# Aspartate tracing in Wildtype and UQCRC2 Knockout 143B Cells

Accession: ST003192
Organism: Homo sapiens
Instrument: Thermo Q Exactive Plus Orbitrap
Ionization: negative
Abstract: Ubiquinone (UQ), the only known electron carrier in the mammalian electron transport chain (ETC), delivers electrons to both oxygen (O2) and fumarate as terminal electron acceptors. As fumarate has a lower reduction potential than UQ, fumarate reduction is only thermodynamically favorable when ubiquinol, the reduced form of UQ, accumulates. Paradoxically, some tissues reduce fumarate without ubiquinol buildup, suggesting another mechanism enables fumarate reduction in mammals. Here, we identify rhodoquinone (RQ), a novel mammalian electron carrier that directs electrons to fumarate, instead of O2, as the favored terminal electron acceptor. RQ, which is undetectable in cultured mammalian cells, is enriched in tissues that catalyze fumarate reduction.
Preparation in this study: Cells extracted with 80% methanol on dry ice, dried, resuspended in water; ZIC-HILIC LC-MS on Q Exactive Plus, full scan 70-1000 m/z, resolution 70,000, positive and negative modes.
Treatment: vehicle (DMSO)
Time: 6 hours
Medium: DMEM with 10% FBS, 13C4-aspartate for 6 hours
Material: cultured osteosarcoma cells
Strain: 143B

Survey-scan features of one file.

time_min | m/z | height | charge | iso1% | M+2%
12.32 | 136.050 | 4.9e4 | - | - | -
12.32 | 338.795 | 4.0e4 | - | - | -
12.32 | 122.035 | 4.0e4 | - | - | -
12.32 | 133.051 | 3.7e4 | - | - | -
12.32 | 144.073 | 3.4e4 | - | - | -
12.32 | 99.019 | 3.3e4 | - | - | -
12.32 | 336.795 | 3.0e4 | - | - | -
12.32 | 108.020 | 3.0e4 | - | - | -
12.32 | 90.922 | 2.8e4 | - | - | -
12.32 | 107.043 | 2.6e4 | - | - | -
12.32 | 162.066 | 2.6e4 | - | - | -
12.32 | 141.018 | 2.5e4 | - | - | -
12.32 | 186.077 | 2.5e4 | - | - | -
12.34 | 350.860 | 5.2e4 | - | - | -
12.34 | 121.051 | 4.5e4 | - | - | -
12.34 | 180.957 | 4.1e4 | - | - | -
12.34 | 81.044 | 3.5e4 | - | - | -
12.34 | 334.797 | 3.4e4 | - | - | -
12.34 | 150.066 | 3.1e4 | - | - | -
12.34 | 177.902 | 3.0e4 | - | - | -
12.34 | 339.796 | 2.9e4 | - | - | -
12.34 | 75.993 | 2.8e4 | - | - | -
12.34 | 237.134 | 2.6e4 | - | - | -
12.34 | 172.976 | 2.5e4 | - | - | -
12.37 | 125.899 | 6.0e4 | - | - | -
12.37 | 197.154 | 3.9e4 | - | - | -
12.39 | 98.023 | 1.9e5 | - | - | -
12.39 | 398.762 | 2.6e4 | - | - | -
12.39 | 193.026 | 2.5e4 | - | - | -
12.42 | 125.899 | 4.2e4 | - | - | -
12.42 | 108.020 | 3.7e4 | - | - | -
12.42 | 132.899 | 3.7e4 | - | - | -
12.42 | 153.054 | 2.8e4 | - | - | -
12.44 | 133.990 | 3.9e4 | - | - | -
12.44 | 177.091 | 2.5e4 | - | - | -
12.44 | 135.970 | 2.3e4 | - | - | -
12.47 | 160.891 | 6.2e4 | - | - | -
12.47 | 156.894 | 5.6e4 | - | - | -
12.47 | 111.080 | 3.2e4 | - | - | -
12.47 | 161.912 | 2.5e4 | - | - | -
12.49 | 176.894 | 4.3e4 | - | - | -
12.49 | 123.080 | 4.0e4 | - | - | -
12.49 | 161.893 | 3.8e4 | - | - | -
12.49 | 231.014 | 3.5e4 | - | - | -
12.51 | 239.871 | 1.5e5 | - | - | -
12.51 | 157.115 | 6.9e4 | - | - | -
12.51 | 136.050 | 4.7e4 | - | - | -
12.51 | 75.993 | 2.9e4 | - | - | -
12.54 | 162.892 | 8.2e4 | - | - | -
12.54 | 159.893 | 7.1e4 | - | - | -
12.54 | 154.061 | 3.2e4 | - | - | -
12.54 | 108.020 | 3.1e4 | - | - | -
12.54 | 105.018 | 3.0e4 | - | - | -
12.56 | 242.872 | 1.4e5 | - | - | -
12.56 | 236.870 | 1.4e5 | - | - | -
12.56 | 146.100 | 4.0e4 | - | - | -
12.56 | 158.892 | 3.9e4 | - | - | -
12.56 | 78.965 | 2.9e4 | - | - | -
12.59 | 107.035 | 1.9e5 | - | - | -
12.59 | 203.088 | 8.0e4 | - | - | -
12.59 | 265.044 | 5.4e4 | - | - | -
12.59 | 118.008 | 3.9e4 | - | - | -
12.59 | 130.040 | 3.7e4 | - | - | -
12.59 | 107.043 | 3.2e4 | - | - | -
12.59 | 152.070 | 3.2e4 | - | - | -
12.59 | 241.870 | 2.8e4 | - | - | -
12.59 | 243.081 | 2.8e4 | - | - | -
12.59 | 186.084 | 2.7e4 | - | - | -
12.59 | 120.044 | 2.6e4 | - | - | -
12.59 | 313.185 | 2.5e4 | - | - | -
12.59 | 139.112 | 2.4e4 | - | - | -
12.61 | 133.051 | 4.8e4 | - | - | -
12.61 | 125.899 | 3.8e4 | - | - | -
12.61 | 136.995 | 3.1e4 | - | - | -
12.61 | 161.912 | 3.0e4 | - | - | -
12.61 | 318.848 | 3.0e4 | - | - | -
12.61 | 186.157 | 2.9e4 | - | - | -
12.61 | 185.090 | 2.8e4 | - | - | -
12.61 | 147.066 | 2.8e4 | - | - | -
12.61 | 150.055 | 2.7e4 | - | - | -
12.61 | 115.919 | 2.6e4 | - | - | -
12.61 | 113.096 | 2.5e4 | - | - | -
12.61 | 140.034 | 2.3e4 | - | - | -
12.62 | 265.057 | 5.2e4 | - | - | -
12.64 | 157.116 | 6.4e4 | - | - | -
12.64 | 164.894 | 3.2e4 | - | - | -
12.64 | 99.080 | 3.0e4 | - | - | -
12.64 | 105.054 | 2.5e4 | - | - | -
12.64 | 185.077 | 2.3e4 | - | - | -
12.66 | 140.070 | 4.5e4 | - | - | -
12.66 | 126.055 | 3.1e4 | - | - | -
12.68 | 238.127 | 3.4e4 | - | - | -
12.68 | 137.890 | 2.4e4 | - | - | -
12.71 | 145.050 | 1.9e5 | - | - | -
12.71 | 122.035 | 1.5e5 | - | - | -
12.71 | 136.050 | 1.2e5 | - | - | -
12.71 | 148.050 | 1.1e5 | - | - | -
12.71 | 91.029 | 1.1e5 | - | - | -
12.71 | 92.024 | 1.1e5 | - | - | -
12.71 | 163.061 | 1.0e5 | - | - | -
